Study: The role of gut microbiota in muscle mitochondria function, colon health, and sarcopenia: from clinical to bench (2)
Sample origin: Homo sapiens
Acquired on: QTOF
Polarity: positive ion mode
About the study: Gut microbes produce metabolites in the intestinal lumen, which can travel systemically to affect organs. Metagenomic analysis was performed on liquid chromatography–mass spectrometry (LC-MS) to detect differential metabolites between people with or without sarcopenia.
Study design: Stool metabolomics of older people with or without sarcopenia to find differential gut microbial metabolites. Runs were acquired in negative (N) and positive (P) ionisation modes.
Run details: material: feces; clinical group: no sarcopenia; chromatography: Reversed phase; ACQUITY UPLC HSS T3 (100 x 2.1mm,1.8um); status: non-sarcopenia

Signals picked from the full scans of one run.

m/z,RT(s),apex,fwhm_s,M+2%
261.145,123,2.4e3,5,-
243.134,123,1.7e3,4,-
203.176,123,2.4e3,4,-
220.118,124,1.2e4,3,-
242.100,124,5.2e3,3,-
316.223,124,2.6e3,4,-
146.118,124,1.4e3,4,-
112.076,124,1.5e3,5,-
101.950,126,2.1e3,165,-
213.123,127,1.4e3,3,-
271.081,129,3.6e3,4,-
293.063,129,2.9e3,3,-
311.073,129,1.8e3,3,-
206.118,129,3.0e3,4,-
181.072,130,2.6e3,3,-
213.098,130,3.5e3,3,-
185.103,130,1.7e3,3,-
231.171,131,4.6e4,3,1
72.081,131,2.1e3,5,-
253.152,131,1.7e3,3,-
196.144,133,1.1e4,3,-
111.044,133,4.7e3,3,-
225.073,133,2.2e3,3,-
237.123,135,1.9e3,4,-
227.079,135,1.4e3,2,-
188.067,135,6.8e4,3,1
245.088,135,3.2e4,3,-
267.070,135,2.1e4,2,-
170.056,135,1.3e4,3,-
171.040,135,2.4e3,3,-
229.155,135,2.1e3,14,-
185.129,136,2.3e3,3,-
230.042,136,1.6e3,3,-
255.134,136,1.5e3,6,-
162.055,137,2.7e3,4,-
208.060,137,1.6e3,4,-
187.145,137,1.0e5,3,-
209.126,137,3.4e4,3,-
145.134,137,1.7e4,3,-
128.107,137,5.8e3,3,-
225.100,137,1.6e3,3,-
86.097,138,7.1e3,3,-
275.110,139,2.6e3,3,-
197.067,140,2.7e3,3,-
385.110,140,1.7e3,3,-
218.139,141,2.2e3,3,-
210.129,142,7.6e3,3,-
192.096,142,6.5e3,3,-
193.102,142,3.2e3,3,-
309.181,142,1.7e3,3,-
205.097,143,4.5e3,3,-
245.151,143,1.5e3,2,-
261.131,143,2.6e4,2,-
239.149,143,1.6e4,2,-
188.070,143,7.7e3,3,-
277.106,143,1.8e3,2,-
256.176,143,1.6e3,2,-
231.170,144,8.7e3,3,-
206.118,144,3.0e3,4,-
146.118,144,1.4e3,4,-
152.071,145,6.1e3,3,-
154.042,146,8.0e3,3,24
200.047,146,1.0e4,3,27
279.207,147,2.7e4,3,1
86.061,147,3.4e3,3,-
225.074,147,2.1e3,3,-
234.134,147,8.2e4,3,1
256.116,147,4.4e4,2,1
489.241,147,4.6e3,2,-
272.087,147,4.0e3,3,-
271.081,148,7.1e3,3,-
293.063,148,5.6e3,3,-
309.037,148,1.6e3,3,-
181.072,149,1.2e4,3,-
345.130,149,2.9e3,3,-
187.181,150,5.3e4,3,-
170.154,150,1.6e3,3,-
86.097,150,3.7e3,4,-
307.201,150,1.8e3,3,-
192.138,150,1.7e3,5,-
385.110,151,1.4e3,3,-
196.095,152,2.0e3,3,-
81.070,152,1.7e3,3,-
100.076,152,6.8e3,3,-
174.113,152,1.4e3,3,-
286.144,153,1.3e4,3,-
351.228,153,7.0e3,3,-
264.160,154,4.6e3,3,-
265.156,154,4.1e3,3,-
303.227,154,1.5e3,3,-
322.212,154,1.4e3,5,-
209.080,155,3.1e3,3,-
497.311,155,2.9e3,3,-
305.111,156,1.7e3,3,-
265.118,156,3.5e3,3,-
204.102,156,2.1e3,4,-
245.186,157,1.0e4,3,-
319.136,157,2.6e3,3,-
388.140,158,8.9e4,4,2
253.068,158,2.0e3,3,-
139.039,158,1.8e3,3,-
305.157,160,2.4e4,2,-
300.202,160,1.4e4,2,-
283.175,160,1.1e4,2,-
321.131,160,2.5e3,2,-
319.151,161,3.4e3,3,-
248.114,161,3.9e3,3,-
222.171,162,2.8e3,3,-
201.160,163,4.0e4,3,-
223.142,163,1.0e4,3,-
145.134,163,3.9e3,3,-
159.149,163,1.4e3,3,-
314.176,164,3.9e4,3,2
114.092,166,3.6e3,3,-
245.186,166,1.3e4,3,-
420.165,167,5.9e3,3,-
298.097,169,1.5e3,3,-
144.081,169,1.4e3,4,-
201.070,169,3.5e3,3,-
293.222,169,1.9e3,3,-
196.097,170,3.2e3,3,-
130.159,170,2.3e3,4,-
218.175,171,6.4e3,3,-
327.201,173,3.7e3,2,-
344.228,174,1.6e4,2,-
349.183,174,1.2e4,2,-
365.156,174,1.9e3,2,-
234.133,176,3.5e3,2,-
217.097,176,2.3e3,3,-
256.116,176,1.9e3,3,-
144.081,176,1.9e3,4,-
263.139,177,2.3e3,3,-
162.055,177,4.2e4,3,-
230.043,177,2.5e4,2,-
208.061,177,2.3e4,3,-
190.050,177,4.3e3,3,-
246.008,177,2.7e3,3,-
437.095,177,1.4e3,2,-
267.132,178,2.0e3,2,-
266.176,178,3.5e4,3,1
271.238,179,4.6e3,3,-
195.088,180,8.5e3,2,-
245.186,180,7.2e3,3,-
340.212,180,2.2e3,3,-
185.128,181,1.5e3,3,-
113.097,182,1.7e3,3,-
225.120,182,1.4e3,2,-
110.065,183,1.3e4,3,-
185.098,183,3.1e3,3,-
82.071,183,2.7e3,3,-
229.097,184,6.4e3,3,-
236.164,184,2.8e3,3,-
388.254,185,1.2e4,2,-
231.113,185,1.1e4,3,-
393.209,185,6.9e3,2,-
194.154,185,4.3e3,4,-
214.086,185,1.4e3,3,-
158.096,185,3.5e3,3,-
275.139,185,2.0e3,3,-
279.170,186,2.1e3,3,-
215.175,190,2.6e3,3,-
402.155,190,1.3e5,3,2
208.097,190,1.4e3,4,-
231.113,191,2.5e3,3,-
307.238,192,1.9e3,3,-
158.118,194,2.2e3,3,-
432.280,195,1.0e4,3,-
437.235,195,4.6e3,3,-
215.175,195,9.8e3,3,-
237.157,195,3.4e3,3,-
145.134,195,1.5e3,3,-
280.191,196,3.0e3,3,-
235.182,199,9.3e5,5,1
86.097,199,4.3e4,4,-
257.163,199,2.2e3,4,-
209.081,201,3.2e3,4,-
250.180,202,3.9e3,3,-
188.128,202,2.3e3,3,-
164.071,202,6.7e3,3,-
246.074,202,4.8e3,3,-
224.092,202,4.0e3,3,-
170.117,202,2.6e3,3,-
279.170,202,2.4e3,4,-
156.102,202,1.7e3,4,-
321.217,203,1.8e3,3,-
476.306,203,1.0e4,2,-
481.261,203,3.8e3,2,-
323.110,203,3.4e3,3,-
321.094,205,4.1e3,2,-
183.093,206,2.1e3,4,-
314.175,206,1.7e3,4,-
232.154,207,2.2e3,3,-
254.136,208,1.9e3,3,-
323.110,209,1.4e3,3,-
520.332,211,7.2e3,2,-
525.286,211,3.0e3,2,-
245.186,211,1.7e3,4,-
146.060,212,7.5e3,3,-
214.048,212,2.5e3,2,-
192.066,212,2.5e3,3,-
404.181,212,1.4e3,5,-
287.114,213,1.8e3,3,-
323.160,214,2.9e3,2,-
625.325,214,1.7e3,3,-
313.166,214,1.5e3,3,-
461.227,216,2.6e3,3,-
241.170,216,2.6e3,3,-
294.206,216,1.9e3,3,-
196.112,216,1.4e3,3,-
402.154,217,1.5e3,4,-
347.232,217,2.5e3,3,-
564.358,218,6.5e3,2,-
569.313,218,2.6e3,2,-
323.110,219,2.8e3,3,-
156.102,220,2.6e3,5,-
170.117,221,6.0e3,5,-
188.128,221,3.2e3,5,-
138.092,221,1.8e3,5,-
323.160,221,1.7e3,3,-
345.141,221,1.4e3,3,-
335.233,222,2.2e3,3,-
211.133,222,2.2e3,3,-
229.191,222,1.4e3,4,-
265.105,222,4.9e3,3,-
225.111,222,2.1e3,4,-
186.112,223,2.5e3,3,-
608.384,224,5.0e3,2,-
613.338,224,1.7e3,2,-
174.112,224,1.5e3,3,-
251.175,227,2.1e3,4,-
292.155,228,2.4e3,2,-
227.128,228,1.8e3,4,-
167.106,228,1.6e3,12,-
249.110,228,1.5e3,3,-
282.149,229,5.9e3,3,-
652.410,230,3.5e3,2,-
148.076,230,3.2e3,3,-
208.097,230,1.7e3,3,-
275.187,231,1.7e3,3,-
421.306,233,9.0e3,3,-
291.125,233,2.3e3,3,-
269.143,233,1.6e3,2,-
241.146,233,1.4e3,6,-
257.090,234,3.2e3,3,-
347.076,234,1.9e3,6,-
235.107,234,3.5e3,2,-
696.436,235,2.4e3,2,-
404.170,236,3.7e4,4,2
339.191,236,2.7e3,3,-
229.191,236,1.9e3,3,-
380.243,238,3.1e3,5,-
325.176,239,8.7e3,5,-
347.157,240,4.6e3,4,-
740.462,240,1.4e3,3,-
164.071,241,8.1e3,3,-
238.107,241,7.1e3,3,-
260.089,241,4.0e3,3,-
158.118,242,1.5e3,3,-
349.248,243,2.8e3,3,-
146.060,245,6.8e3,3,-
130.065,245,2.4e3,4,-
243.091,247,2.6e3,3,-
520.289,247,2.2e3,3,-
359.157,249,4.7e3,5,-
337.175,249,3.5e3,6,-
182.081,249,3.2e3,8,-
611.342,250,3.7e3,4,-
609.327,250,1.8e3,4,-
430.331,251,2.9e3,4,-
392.243,251,2.5e3,3,-
331.081,256,1.5e3,5,-
218.212,257,3.1e4,3,-
394.258,257,2.7e3,4,-
637.323,258,5.4e4,3,3
185.116,261,6.5e4,7,1
163.133,261,1.2e4,7,-
107.070,261,4.4e3,8,-
89.060,262,3.9e3,8,-
261.101,262,2.7e3,7,-
334.237,262,1.4e3,4,-
359.157,263,2.2e3,3,-
337.174,263,2.0e3,3,-
262.238,264,7.5e3,3,-
470.264,264,3.0e3,4,-
281.005,265,6.6e3,3,9
699.356,266,1.6e4,2,-
361.174,266,1.5e4,3,-
182.081,266,1.2e4,2,-
164.071,266,6.4e3,3,-
339.192,266,6.2e3,3,-
677.374,266,2.0e3,2,-
377.145,266,1.9e3,3,-
136.076,266,1.9e3,3,-
361.091,267,2.6e3,4,-
355.186,268,2.3e3,6,-
237.154,269,1.0e5,3,1
178.117,269,2.6e4,3,-
259.136,269,1.2e4,3,-
177.110,269,1.2e4,3,-
473.300,269,1.1e4,2,-
220.127,269,1.8e3,3,-
236.147,269,2.4e3,3,-
408.274,269,1.8e3,4,-
315.086,269,1.5e3,4,-
611.343,270,5.9e3,5,7
406.258,270,2.2e3,4,-
361.173,271,6.3e3,3,7
699.356,271,4.3e3,2,-
164.071,271,3.8e3,3,-
182.081,272,6.8e3,2,-
339.191,272,2.2e3,3,-
408.165,274,3.1e3,3,-
413.120,274,2.5e3,2,-
351.191,275,3.6e3,6,-
292.227,275,1.8e3,4,-
373.173,275,1.8e3,6,-
319.165,276,6.5e3,3,-
341.147,276,2.4e3,2,-
229.141,277,9.0e3,4,-
181.024,277,2.0e3,3,-
207.159,277,7.3e3,4,-
420.228,277,1.7e3,3,-
388.175,279,1.3e4,4,-
369.202,279,4.9e3,3,-
391.183,279,1.8e3,2,-
364.175,279,1.7e3,3,-
326.211,280,2.5e3,2,-
593.333,281,1.5e4,7,-
595.350,282,9.6e5,7,5
633.298,282,2.6e3,6,-
617.330,283,1.2e4,5,4
336.254,284,1.1e4,3,-
625.359,286,2.4e4,4,4
321.181,288,1.6e4,3,3
343.162,288,4.4e3,3,-
422.290,288,2.8e3,4,-
641.353,288,2.6e3,2,-
663.334,288,1.8e3,2,-
353.207,288,1.6e3,3,-
389.204,294,2.1e3,3,-
351.191,295,2.5e3,3,-
333.181,296,2.4e3,3,-
625.359,297,4.3e4,5,3
335.197,297,4.8e3,3,-
210.112,297,4.1e3,7,-
591.317,299,7.8e3,7,-
233.048,304,1.4e3,3,-
655.368,305,3.5e3,5,-
353.207,307,3.8e3,3,-
307.096,309,5.6e4,3,2
243.134,309,6.0e3,3,-
329.077,309,2.8e3,3,-
162.032,309,1.4e3,4,-
306.092,309,1.4e3,4,-
609.363,311,3.0e3,3,-
414.336,311,5.7e3,3,-
416.352,315,1.9e3,8,-
329.102,316,3.2e3,3,-
321.181,319,3.8e3,3,-
335.197,319,3.5e3,3,-
246.243,320,2.0e4,3,-
210.112,320,2.8e3,3,-
389.204,320,1.6e3,3,-
195.039,321,2.6e3,3,-
189.023,321,1.4e3,3,-
547.327,321,6.0e3,4,-
571.324,322,4.4e3,3,-
549.345,322,2.1e5,4,3
292.227,324,1.6e3,3,-
276.159,324,9.3e3,3,-
274.144,324,2.1e3,3,-
290.269,325,7.0e3,3,-
579.352,329,1.8e3,9,-
375.107,331,3.8e3,3,-
211.134,335,2.4e3,3,-
720.350,336,2.0e3,4,32
128.027,338,3.2e3,3,-
369.225,339,2.0e3,3,-
427.266,340,1.7e3,6,-
398.342,341,4.5e4,3,2
379.295,341,4.5e3,5,-
266.173,348,3.6e3,3,-
244.191,348,2.3e3,3,-
226.180,348,4.3e3,3,-
400.357,350,1.5e3,4,-
414.336,358,1.8e3,3,-
361.176,361,1.7e3,3,-
298.273,361,1.5e3,4,-
275.175,364,1.8e3,3,-
461.253,365,8.2e3,3,6
443.242,365,1.7e3,2,-
416.354,367,2.3e5,3,2
205.143,373,1.5e4,5,-
333.181,373,2.0e3,3,-
227.126,374,1.1e5,5,1
87.045,374,5.3e4,5,-
243.099,374,2.0e3,5,-
303.112,374,1.7e3,5,-
302.175,375,7.1e3,3,-
300.159,375,3.8e3,3,-
